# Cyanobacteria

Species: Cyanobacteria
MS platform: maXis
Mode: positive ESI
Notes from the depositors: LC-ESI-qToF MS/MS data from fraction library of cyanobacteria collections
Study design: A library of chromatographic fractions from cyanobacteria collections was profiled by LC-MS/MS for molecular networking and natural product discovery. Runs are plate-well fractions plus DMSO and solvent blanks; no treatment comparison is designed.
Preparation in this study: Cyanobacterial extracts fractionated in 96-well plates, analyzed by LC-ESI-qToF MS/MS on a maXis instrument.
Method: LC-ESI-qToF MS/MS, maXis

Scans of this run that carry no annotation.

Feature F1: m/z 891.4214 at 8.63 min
226.9519 81
271.1917 69
439.2040 57
441.2190 100
442.3126 70
507.1595 80
627.0646 59
863.4045 92
865.4008 77
889.3771 64

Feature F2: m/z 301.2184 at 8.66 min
96.0946 13
123.1158 16
239.1684 13
240.2414 32
257.2443 38
258.2527 100
265.9577 15
273.1583 14
275.2617 19
299.1949 15

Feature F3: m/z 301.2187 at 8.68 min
110.1031 13
111.1181 15
137.1314 13
240.2394 35
241.2379 18
257.2462 20
258.2527 100
275.2574 20
276.2591 20
277.2582 16

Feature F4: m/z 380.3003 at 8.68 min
105.0815 33
158.8115 38
158.9570 30
168.0734 36
195.1200 27
295.1938 100
301.2138 65
302.2078 28
331.2112 66
360.2519 33

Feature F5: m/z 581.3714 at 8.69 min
131.0926 12
235.1281 15
301.2105 53
302.2136 26
347.1851 100
348.1873 30
349.1898 22
498.3698 14
579.3504 19
579.4284 60

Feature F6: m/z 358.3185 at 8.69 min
105.0701 93
122.0978 100
140.0701 69
190.1240 98
204.1368 55
230.0041 80
303.7369 61
315.1508 88
322.9248 64
343.2569 69

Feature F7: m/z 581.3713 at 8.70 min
222.1353 10
239.2348 14
301.2097 63
302.2182 19
329.1822 10
347.1812 100
348.1857 23
563.3531 11
565.3439 11
579.4344 59

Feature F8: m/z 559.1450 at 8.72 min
254.8000 8
255.2449 6
269.0071 6
300.9583 9
301.2126 100
302.2113 13
353.2720 8
374.0911 7
383.1258 6
556.3799 9

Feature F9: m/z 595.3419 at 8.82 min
189.0524 33
421.2368 60
436.2622 37
479.2476 38
494.2692 34
522.3026 100
523.3057 45
549.3049 41
593.2630 72
593.3703 33

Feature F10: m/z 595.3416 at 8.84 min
421.2381 100
422.2440 37
476.2528 63
479.2379 43
508.2756 50
522.2953 54
561.3311 42
566.2980 32
567.2870 67
593.2712 46

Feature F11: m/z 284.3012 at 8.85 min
115.0737 60
122.1087 46
125.1353 89
127.1176 55
167.1411 49
177.1550 48
191.1816 51
219.2086 47
247.2412 100
266.2528 49

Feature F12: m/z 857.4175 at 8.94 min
226.9528 27
239.9689 29
256.0718 24
288.9324 24
407.2032 24
441.2010 25
473.1685 100
474.1748 35
475.1679 31
854.5753 25

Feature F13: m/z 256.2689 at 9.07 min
151.1105 92
190.0032 92
195.1004 100
239.1467 80
254.1808 73

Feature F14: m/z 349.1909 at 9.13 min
214.0857 65
281.7756 77
282.9091 71
291.2504 65
307.2664 61
308.2299 72
311.2523 65
329.2122 63
347.1803 87
347.2527 100

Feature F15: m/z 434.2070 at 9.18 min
138.0391 99
152.0540 80
206.0985 73
232.1121 68
246.1330 100
264.1635 69
278.0959 48
308.1578 78
379.7168 58
417.2123 51

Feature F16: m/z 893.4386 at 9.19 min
226.9504 53
441.2207 64
442.2242 43
473.1811 44
474.1758 69
475.1773 42
507.1754 42
865.4222 53
889.3671 59
891.3635 100

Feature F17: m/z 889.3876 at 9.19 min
226.9556 49
268.9688 50
407.2144 65
439.1836 100
440.1885 48
473.1695 82
474.1723 54
506.1510 78
507.1832 46
865.4257 50

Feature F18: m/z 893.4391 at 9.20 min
158.9668 65
200.9470 59
226.9494 100
290.1174 68
333.9395 69
507.1813 77
508.1776 77
865.4301 91
866.4297 87
890.3759 79

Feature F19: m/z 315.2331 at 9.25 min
98.1321 29
207.8289 29
247.1616 34
256.2704 29
269.8629 28
312.3176 32
313.1820 32
313.2090 100
313.2695 33
313.3207 45

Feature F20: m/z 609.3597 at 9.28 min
158.9656 75
200.1243 56
372.1742 57
421.2457 66
522.3027 72
535.3043 71
574.3113 55
581.3041 100
582.3223 76
606.3826 62

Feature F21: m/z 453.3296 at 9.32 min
123.0804 100
134.0873 93
167.0326 84
170.9985 95
204.1019 93
282.1570 91
362.7221 85
383.0750 87
385.2006 95
408.1818 95

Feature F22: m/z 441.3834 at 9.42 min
117.0904 83
121.1013 93
135.1158 92
145.1022 92
147.1179 82
188.1594 100
261.2176 85
284.2361 88
315.2673 88
439.6915 87

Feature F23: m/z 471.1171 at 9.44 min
110.1154 21
172.1145 100
252.8750 21
257.3214 20
265.9715 22
356.0708 22
360.0585 20
468.5417 26
468.7950 23
469.2903 65

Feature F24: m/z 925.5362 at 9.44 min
140.0721 8
158.9617 12
369.1969 15
475.3296 12
542.2966 17
789.9872 23
791.0015 8
922.0067 100
923.0087 33
924.0101 9

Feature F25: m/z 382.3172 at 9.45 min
226.9506 80
248.1037 67
289.0742 100
298.2539 80
317.2102 98
355.2565 80
359.2132 67
363.2979 64
380.2171 71

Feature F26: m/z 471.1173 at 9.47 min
116.0540 42
128.1441 23
172.1151 100
173.1191 15
268.0236 10
270.0177 10
286.0353 28
395.1596 15
468.5393 10
469.2914 43

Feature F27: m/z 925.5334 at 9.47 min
226.9515 19
430.9179 15
435.3052 11
515.0849 9
517.0803 21
787.8285 10
789.9836 11
859.5353 9
922.0078 100
923.0099 33

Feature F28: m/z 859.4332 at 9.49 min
158.9624 53
226.9503 73
399.2177 48
441.1955 46
447.1550 52
471.1078 100
473.1741 59
475.1884 75
642.7076 51
763.8326 49

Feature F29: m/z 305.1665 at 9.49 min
125.0953 55
149.9386 55
187.1447 59
199.1655 54
272.8752 47
292.8217 74
303.1021 51
303.1368 100
303.1741 55

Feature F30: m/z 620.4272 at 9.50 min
141.1222 41
236.9238 41
314.7415 41
485.9203 47
583.3129 56
588.3254 45
617.3862 100
617.9299 97
618.2872 55
618.4252 50

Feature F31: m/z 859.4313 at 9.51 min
227.9469 67
265.9669 88
288.9220 59
349.2175 58
414.7810 63
471.1050 78
473.1722 100
475.1850 98
641.1189 62
741.1680 62

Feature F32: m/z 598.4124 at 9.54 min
158.9641 25
232.1299 28
377.2158 25
427.1885 26
562.8702 25
565.3657 30
587.3975 53
587.9064 25
595.3796 100
596.3859 56

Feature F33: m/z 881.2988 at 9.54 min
158.9616 7
172.1133 22
173.1161 7
226.9501 6
268.0244 8
471.1049 100
472.1070 31
473.1008 88
474.1023 18
475.0949 11

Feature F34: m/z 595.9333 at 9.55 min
90.9832 66
109.1007 70
131.0695 66
158.9598 68
166.0949 80
226.9505 100
383.2418 72
510.3002 71
565.2947 89
587.4024 96

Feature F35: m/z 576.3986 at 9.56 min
157.1080 64
188.1068 70
226.9536 70
313.0244 66
329.2448 68
339.2750 72
565.3945 66
570.3499 100
573.3240 66
574.4124 95

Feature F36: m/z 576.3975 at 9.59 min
188.0987 88
342.1991 78
368.9601 77
439.9007 84
511.9879 67
515.9263 73
573.3439 74
574.3342 67
574.3860 94
574.4244 100

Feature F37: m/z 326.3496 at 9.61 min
120.9722 25
152.9530 30
208.2016 22
229.0539 25
256.2632 60
285.2739 33
286.3062 25
311.1787 28
311.2384 28
324.2332 100

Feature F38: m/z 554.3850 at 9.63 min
227.1725 22
232.1331 25
298.1681 25
322.7240 22
417.2408 39
543.3743 23
551.3507 100
551.6211 27
551.8941 37
552.3587 77

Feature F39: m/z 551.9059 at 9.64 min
97.1017 48
232.1331 45
282.3205 50
358.2748 49
479.2624 50
529.0028 51
543.3749 100
543.8801 74
549.1974 46
550.3249 50

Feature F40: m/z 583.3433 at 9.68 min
447.9053 5
511.3709 11
512.3735 4
545.3344 8
547.3513 100
548.1658 4
548.3549 37
549.3510 34
550.3565 8
581.3056 5

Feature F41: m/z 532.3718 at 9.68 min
117.0927 53
177.1127 58
210.1157 54
226.9475 80
397.2245 55
465.2178 54
511.0251 62
521.3623 52
530.3551 100
530.3887 92

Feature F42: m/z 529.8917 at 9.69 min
172.1193 48
283.2544 54
298.1684 48
329.2380 63
465.2190 62
497.2905 58
521.3633 67
521.8549 48
527.3860 100
528.3177 50

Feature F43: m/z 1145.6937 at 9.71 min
547.3522 96
548.3552 37
549.3508 49
550.3521 30
583.3289 100
584.3316 50
585.3256 70
586.3264 20
587.3239 14
588.3219 6

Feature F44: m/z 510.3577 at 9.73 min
179.1251 13
246.1056 11
270.3145 11
473.1068 17
477.3314 16
499.3559 14
499.8426 12
500.3597 14
508.3402 18
508.5822 100

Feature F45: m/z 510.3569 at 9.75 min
107.0098 10
232.1348 13
373.2196 11
446.7980 11
471.0949 13
499.3615 16
507.3152 11
507.7978 13
508.3795 15
508.5790 100

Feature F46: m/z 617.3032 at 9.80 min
141.9416 13
292.2029 14
545.3361 59
546.3374 17
547.3350 18
581.3110 100
582.3174 26
583.3110 81
584.3193 12
615.4626 20

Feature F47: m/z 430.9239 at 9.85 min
133.0871 12
158.9630 14
226.9518 100
230.9348 10
311.2967 10
312.3031 12
362.9289 13
363.9253 14
429.2785 12
429.3165 32

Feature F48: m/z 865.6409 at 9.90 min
158.9644 56
184.8879 47
226.9503 100
241.1636 41
242.9314 57
264.9363 39
420.8913 44
455.3518 40
733.3239 40
863.4208 39

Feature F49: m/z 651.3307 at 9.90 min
473.2299 35
499.2171 50
531.2365 41
550.2885 26
559.2689 100
560.2709 79
561.2715 35
587.2632 49
633.3007 31
649.4460 31

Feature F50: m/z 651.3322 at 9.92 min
430.9123 15
473.2308 17
486.2305 16
503.2410 15
504.2478 18
559.2696 100
560.2747 50
587.2673 40
633.3064 32
634.3094 23

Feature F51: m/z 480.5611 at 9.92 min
217.0985 78
226.9541 96
242.2866 81
263.0933 98
296.9396 100
381.1457 93
438.3456 74
448.8063 80
461.3032 78
465.3724 83

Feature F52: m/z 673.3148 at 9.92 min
184.8814 50
239.9568 50
430.9290 48
508.1817 51
599.2661 100
602.2718 67
627.2490 91
628.2510 73
628.3024 51
655.2867 99

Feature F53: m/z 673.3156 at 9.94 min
242.9206 68
362.9292 83
401.9396 48
468.7916 54
469.9331 100
599.2537 54
627.2604 51
669.4373 48
671.3884 60
671.5098 51

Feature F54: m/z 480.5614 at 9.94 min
153.0591 53
225.0753 57
227.1909 57
256.2946 55
271.3130 62
309.1326 54
327.0286 58
394.7063 63
395.1255 100
478.3357 55

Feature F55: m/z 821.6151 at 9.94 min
133.0869 51
213.9464 53
226.9547 100
243.9560 51
327.9288 67
329.2527 67
359.2591 57
430.9240 53
598.1066 60
819.5713 77

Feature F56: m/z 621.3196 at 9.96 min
460.2232 28
533.2517 51
561.2819 100
562.2842 32
575.2713 25
583.3091 29
593.2734 26
593.3141 20
619.2828 91
619.5199 32

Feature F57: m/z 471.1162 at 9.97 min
116.0528 56
133.1051 39
172.1137 100
197.9793 40
265.9620 30
317.1148 28
336.9289 28
468.2871 38
469.2919 71
469.3881 34

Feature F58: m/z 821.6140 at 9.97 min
135.0036 52
218.9141 45
226.9531 100
327.2226 61
352.9053 43
430.9897 52
433.1571 45
462.8513 54
644.2624 43
658.3499 44

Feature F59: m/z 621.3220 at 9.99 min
460.2215 13
461.2333 20
473.2335 9
474.2294 6
505.2225 7
533.2543 9
561.2849 100
562.2894 29
575.2619 7
593.2704 15

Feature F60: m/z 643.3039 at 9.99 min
173.0748 77
229.1595 60
243.9402 65
311.3000 74
362.9211 82
473.1078 72
554.2974 89
639.4125 89
640.4393 100
641.4030 78
